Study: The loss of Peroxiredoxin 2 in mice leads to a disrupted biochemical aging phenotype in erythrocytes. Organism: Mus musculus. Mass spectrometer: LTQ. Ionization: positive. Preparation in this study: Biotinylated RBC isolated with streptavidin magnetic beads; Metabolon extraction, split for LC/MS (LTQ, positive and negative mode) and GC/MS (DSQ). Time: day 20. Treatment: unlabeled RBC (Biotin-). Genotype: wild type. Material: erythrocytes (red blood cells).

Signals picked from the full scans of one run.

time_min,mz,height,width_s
6.13,369.4,2.0e4,6
6.13,259.2,2.0e4,10
6.13,536.0,1.9e4,6
6.13,254.2,1.9e4,11
6.13,378.4,1.7e4,5
6.13,911.9,1.4e4,6
6.13,471.2,1.2e4,5
6.14,427.2,6.6e4,7
6.14,819.9,4.6e4,4
6.14,874.5,4.3e4,9
6.14,375.3,3.9e4,5
6.14,322.6,3.5e4,10
6.14,774.3,3.1e4,4
6.14,893.5,2.9e4,5
6.14,691.1,2.9e4,5
6.14,305.4,2.8e4,3
6.14,855.5,2.5e4,2
6.14,899.4,2.5e4,4
6.14,497.2,2.5e4,4
6.14,340.2,2.3e4,4
6.14,335.0,2.1e4,4
6.14,667.3,2.0e4,6
6.14,922.5,1.9e4,4
6.14,534.3,1.9e4,4
6.14,914.2,1.9e4,3
6.14,890.4,1.8e4,6
6.14,724.9,1.8e4,2
6.14,553.7,1.6e4,4
6.14,690.1,1.6e4,7
6.14,710.3,1.5e4,4
6.14,282.3,1.4e4,2
6.14,237.4,1.4e4,4
6.14,626.7,1.3e4,3
6.14,349.0,1.3e4,3
6.14,252.2,1.2e4,6
6.15,637.5,4.4e4,2
6.15,659.5,3.5e4,3
6.15,900.6,2.7e4,5
6.15,377.3,2.6e4,15
6.15,782.5,2.4e4,7
6.15,230.4,2.3e4,3
6.15,276.1,1.9e4,5
6.15,874.0,1.8e4,4
6.15,577.9,1.8e4,4
6.15,249.2,1.6e4,7
6.15,281.3,1.4e4,2
6.15,778.6,1.4e4,10
6.15,329.9,6.2e4,13
6.15,505.2,4.7e4,3
6.15,507.3,4.0e4,9
6.15,236.1,2.8e4,7
6.15,525.3,2.7e4,4
6.15,902.3,2.7e4,6
6.15,716.4,2.6e4,4
6.15,854.8,2.3e4,3
6.15,775.6,2.2e4,7
6.15,630.6,2.1e4,6
6.15,446.4,2.0e4,6
6.15,522.5,1.8e4,5
6.15,909.2,1.3e4,4
6.15,686.8,1.2e4,9
6.16,831.5,6.1e4,5
6.16,615.6,5.5e4,2
6.16,224.0,5.3e4,26
6.16,300.3,4.6e4,2
6.16,297.1,4.0e4,2
6.16,295.1,3.8e4,5
6.16,898.7,3.2e4,6
6.16,530.0,3.2e4,6
6.16,222.2,3.2e4,4
6.16,865.5,2.6e4,5
6.16,331.8,2.6e4,7
6.16,610.0,2.3e4,8
6.16,731.6,2.0e4,5
6.16,466.2,2.0e4,2
6.16,250.1,1.9e4,6
6.16,780.3,1.9e4,4
6.16,141.2,1.4e4,4
6.16,363.2,1.4e4,10
6.16,672.9,1.4e4,4
6.17,812.9,7.7e4,2
6.17,593.5,5.6e4,3
6.17,876.4,4.7e4,2
6.17,103.2,4.3e4,13
6.17,467.2,4.1e4,2
6.17,305.9,3.9e4,10
6.17,594.1,3.6e4,3
6.17,333.9,3.6e4,7
6.17,240.2,3.3e4,8
6.17,218.9,3.2e4,5
6.17,746.5,3.2e4,10
6.17,607.8,3.0e4,3
6.17,368.4,3.0e4,8
6.17,498.3,2.9e4,9
6.17,336.2,2.8e4,4
6.17,611.4,2.6e4,3
6.17,573.0,2.6e4,2
6.17,783.5,1.4e4,3
6.17,635.4,1.3e4,3
6.17,644.3,1.3e4,7
6.17,262.1,1.3e4,8
6.17,312.4,7.2e4,2
6.17,400.5,6.5e4,2
6.17,483.3,6.3e4,3
6.17,304.9,5.0e4,7
6.17,510.5,5.0e4,7
6.17,383.4,3.9e4,6
6.17,490.4,3.4e4,4
6.17,313.2,3.3e4,8
6.17,280.1,3.3e4,13
6.17,189.0,3.1e4,16
6.17,301.2,3.1e4,12
6.17,875.8,2.9e4,3
6.17,507.6,2.9e4,4
6.17,872.4,2.9e4,4
6.17,294.1,2.7e4,9
6.17,239.2,2.7e4,5
6.17,885.3,2.7e4,4
6.17,265.1,2.5e4,5
6.17,406.5,2.4e4,5
6.17,797.0,2.2e4,4
6.17,371.2,2.0e4,6
6.17,316.4,2.0e4,10
6.17,492.3,1.8e4,5
6.17,465.2,1.7e4,4
6.17,750.7,1.6e4,3
6.17,919.5,1.5e4,4
6.17,493.5,1.4e4,4
6.17,699.4,1.4e4,3
6.17,658.6,1.2e4,4
6.18,819.2,3.4e4,3
6.18,571.4,3.3e4,3
6.18,404.6,3.3e4,2
6.18,429.2,2.8e4,8
6.18,547.3,2.8e4,14
6.18,235.1,2.6e4,2
6.18,574.1,2.3e4,5
6.18,162.2,2.1e4,2
6.18,228.3,1.3e4,3
6.19,549.5,5.1e4,4
6.19,479.2,4.9e4,8
6.19,848.5,3.6e4,4
6.19,745.9,3.3e4,3
6.19,540.9,3.0e4,3
6.19,405.5,2.7e4,7
6.19,883.5,2.6e4,6
6.19,477.4,2.6e4,10
6.19,320.3,2.5e4,4
6.19,552.9,2.4e4,4
6.19,556.4,2.4e4,6
6.19,705.7,2.4e4,5
6.19,605.6,2.0e4,4
6.19,321.4,1.9e4,4
6.19,494.4,1.8e4,4
6.19,626.4,1.3e4,4
6.19,375.3,5.3e4,2
6.19,489.3,5.3e4,4
6.19,449.4,3.9e4,8
6.19,480.3,3.3e4,3
6.19,782.2,3.1e4,3
6.19,388.3,2.7e4,6
6.19,506.4,2.5e4,8
6.19,450.2,2.3e4,6
6.19,870.6,2.3e4,3
6.19,873.6,2.2e4,8
6.19,657.6,2.0e4,4
6.19,315.3,1.9e4,5
6.19,277.1,1.7e4,15
6.19,464.2,1.6e4,4
6.19,706.4,1.4e4,6
6.19,702.4,1.4e4,2
6.19,752.5,1.3e4,4
6.20,436.1,8.6e4,4
6.20,822.4,6.2e4,2
6.20,445.4,5.8e4,6
6.20,798.8,5.2e4,3
6.20,842.7,4.9e4,3
6.20,839.9,4.3e4,3
6.20,402.4,4.1e4,21
6.20,336.9,3.8e4,3
6.20,837.8,3.6e4,3
6.20,802.2,3.5e4,4
6.20,715.7,2.7e4,4
6.20,270.3,2.7e4,13
6.20,346.3,2.6e4,4
6.20,448.4,2.4e4,7
6.20,895.8,2.3e4,6
6.20,773.5,2.1e4,6
6.20,261.1,2.0e4,6
6.20,741.2,1.9e4,9
6.20,443.3,1.9e4,7
6.20,887.3,1.9e4,4
6.20,476.4,1.8e4,4
6.20,867.7,1.7e4,2
6.20,860.5,1.6e4,2
6.20,543.4,1.5e4,12
6.20,529.5,1.4e4,3
6.20,678.6,1.1e4,4
6.21,223.0,5.6e4,24
6.21,527.4,4.5e4,3
6.21,839.4,3.6e4,2
6.21,774.4,3.1e4,3
6.21,272.2,2.9e4,9
6.21,803.5,2.8e4,3
6.21,868.6,2.7e4,2
6.21,389.2,2.5e4,6
6.21,846.8,2.3e4,4
6.21,892.6,1.8e4,2
6.21,615.1,1.7e4,6
6.21,636.2,1.5e4,3
6.21,515.2,1.5e4,2
6.21,645.3,1.4e4,6
6.21,751.3,1.4e4,6
6.21,564.8,1.3e4,6
6.21,550.8,1.3e4,4
6.21,401.4,8.3e4,5
6.21,338.3,8.0e4,4
6.21,306.5,5.3e4,4
6.21,766.3,4.0e4,6
6.21,756.5,3.3e4,4
6.21,339.3,3.1e4,5
6.21,285.1,3.0e4,25
6.21,327.5,2.5e4,2
6.21,864.3,2.3e4,5
6.21,248.1,2.2e4,29
6.21,380.2,2.1e4,4
6.21,486.4,2.0e4,3
6.21,693.5,1.5e4,3
6.21,631.4,1.5e4,5
6.21,553.9,1.5e4,4
6.21,451.4,1.4e4,3
6.21,342.4,1.3e4,5
6.22,834.6,8.2e4,4
6.22,179.1,7.6e4,13
6.22,689.4,6.3e4,3
6.22,409.3,5.0e4,2
6.22,308.1,3.3e4,15
6.22,511.5,2.5e4,4
6.22,540.1,2.3e4,7
6.22,318.9,2.1e4,8
6.22,275.2,1.9e4,14
6.22,661.4,1.5e4,5
6.23,724.3,8.6e4,6
6.23,302.1,7.2e4,4
6.23,191.0,4.1e4,11
6.23,496.5,3.7e4,6
6.23,384.4,3.6e4,8
6.23,863.7,2.7e4,8
6.23,269.2,2.6e4,24
6.23,701.4,2.4e4,2
6.23,344.2,2.4e4,3
6.23,714.1,2.2e4,6
6.23,902.2,1.6e4,2
6.23,815.3,1.5e4,6
6.23,317.4,1.5e4,4
6.23,596.3,1.3e4,4
6.23,833.1,8.5e4,4
6.23,382.1,4.4e4,4
6.23,296.3,3.9e4,10
6.23,904.4,3.2e4,2
6.23,482.0,2.9e4,2
6.23,484.4,2.7e4,4
6.23,483.2,2.5e4,3
6.23,357.2,2.5e4,4
6.23,488.4,2.5e4,2
6.23,291.2,2.1e4,8
6.23,844.8,1.9e4,4
6.23,889.4,1.5e4,5
6.23,378.4,1.2e4,2
6.24,439.2,5.4e4,6
6.24,438.0,4.8e4,2
6.24,506.1,4.7e4,3
6.24,268.1,2.6e4,4
6.24,741.9,2.1e4,4
6.24,754.4,1.9e4,5
6.24,710.5,1.4e4,6
6.24,648.6,1.3e4,4
6.24,920.6,1.2e4,4
6.24,695.4,1.1e4,3
6.25,833.6,8.8e4,6
6.25,860.2,5.9e4,3
6.25,503.3,5.8e4,4
6.25,470.2,3.0e4,4
6.25,461.3,3.0e4,4
6.25,290.1,2.9e4,14
6.25,863.1,2.9e4,4
6.25,310.3,2.3e4,5
6.25,875.2,2.2e4,4
6.25,742.5,2.0e4,5
6.25,685.6,1.5e4,4
6.25,564.4,1.2e4,3
6.25,821.9,1.2e4,3
6.25,856.5,7.6e4,6
6.25,478.1,4.2e4,6
6.25,320.8,3.5e4,7
6.25,796.5,3.4e4,2
6.25,328.1,3.4e4,6
6.25,520.0,3.0e4,4
6.25,534.2,2.9e4,3
6.25,403.4,2.9e4,14
6.25,319.6,2.2e4,6
6.25,532.1,2.1e4,2
6.25,876.2,2.1e4,5
6.25,311.2,2.1e4,9
6.25,496.1,1.8e4,4
6.25,623.4,1.6e4,4
6.25,683.1,1.5e4,4
6.25,637.5,1.5e4,3
6.25,557.5,1.4e4,3
6.26,850.6,7.6e4,2
6.26,851.6,7.3e4,3
6.26,823.6,7.1e4,3
6.26,447.3,6.2e4,3
6.26,477.9,6.2e4,5
6.26,432.6,5.3e4,3
6.26,467.8,4.1e4,2
6.26,839.6,4.0e4,2
6.26,283.0,4.0e4,8
6.26,809.4,4.0e4,2
6.26,520.8,3.7e4,2
6.26,415.3,3.6e4,5
6.26,509.4,3.2e4,2
6.26,798.5,3.1e4,3
6.26,772.5,3.0e4,5
6.26,867.1,2.9e4,2
6.26,865.2,2.9e4,2
6.26,759.3,2.6e4,6
6.26,747.5,2.5e4,10
6.26,428.0,2.5e4,3
6.26,463.4,2.3e4,2
6.26,776.7,2.3e4,2
6.26,497.4,2.3e4,3
6.26,533.2,2.3e4,3
6.26,457.0,2.2e4,4
6.26,523.1,2.2e4,4
6.26,361.3,2.1e4,4
6.26,905.6,2.0e4,2
6.26,372.4,2.0e4,7
6.26,629.1,1.9e4,2
6.26,791.7,1.8e4,3
6.26,768.5,1.8e4,6
6.26,619.6,1.7e4,3
6.26,464.2,1.7e4,2
6.26,819.4,1.6e4,4
6.26,649.5,1.6e4,2
6.26,903.7,1.5e4,3
6.26,694.6,1.5e4,6
6.26,846.6,1.4e4,3
6.26,558.5,1.3e4,4
6.26,341.4,1.1e4,2
6.27,780.5,4.9e4,2
6.27,251.1,3.6e4,4
6.27,548.5,3.5e4,3
6.27,519.1,3.3e4,6
6.27,284.1,2.9e4,10
6.27,521.5,2.8e4,6
6.27,281.1,2.6e4,10
6.27,552.1,2.4e4,3
6.27,406.3,2.1e4,5
6.27,593.7,2.1e4,3
6.27,400.0,2.1e4,3
6.27,386.4,2.1e4,7
6.27,888.6,1.9e4,6
6.27,379.2,1.8e4,7
6.27,469.1,1.8e4,4
6.27,491.0,1.7e4,2
6.27,307.0,6.7e4,14
6.27,304.1,5.0e4,11
6.27,218.2,4.6e4,2
6.27,390.5,3.2e4,3
6.27,297.1,3.2e4,14
6.27,292.2,2.7e4,12
6.27,847.6,2.7e4,6
6.27,318.5,2.7e4,13
6.27,872.4,2.3e4,3
6.27,367.3,2.3e4,18
6.27,219.3,2.2e4,2
6.27,886.1,2.1e4,5
6.27,319.9,2.0e4,3
6.27,406.8,1.8e4,7
6.27,737.6,1.7e4,2
6.27,452.3,1.3e4,3
6.27,740.4,1.2e4,4
6.27,485.0,1.1e4,4
6.27,371.5,1.1e4,4
6.28,345.2,3.0e4,3
6.28,282.1,2.8e4,9
6.28,314.1,2.8e4,2
6.28,450.1,2.6e4,4
6.28,527.0,2.5e4,7
6.28,505.3,2.1e4,4
6.28,874.1,2.1e4,6
6.28,531.4,2.0e4,4
6.28,511.2,1.8e4,5
6.28,335.0,1.6e4,5
6.28,534.7,1.5e4,2
6.28,617.5,1.4e4,3
6.28,350.3,1.1e4,6
6.29,203.9,7.6e4,6
6.29,611.6,6.3e4,2
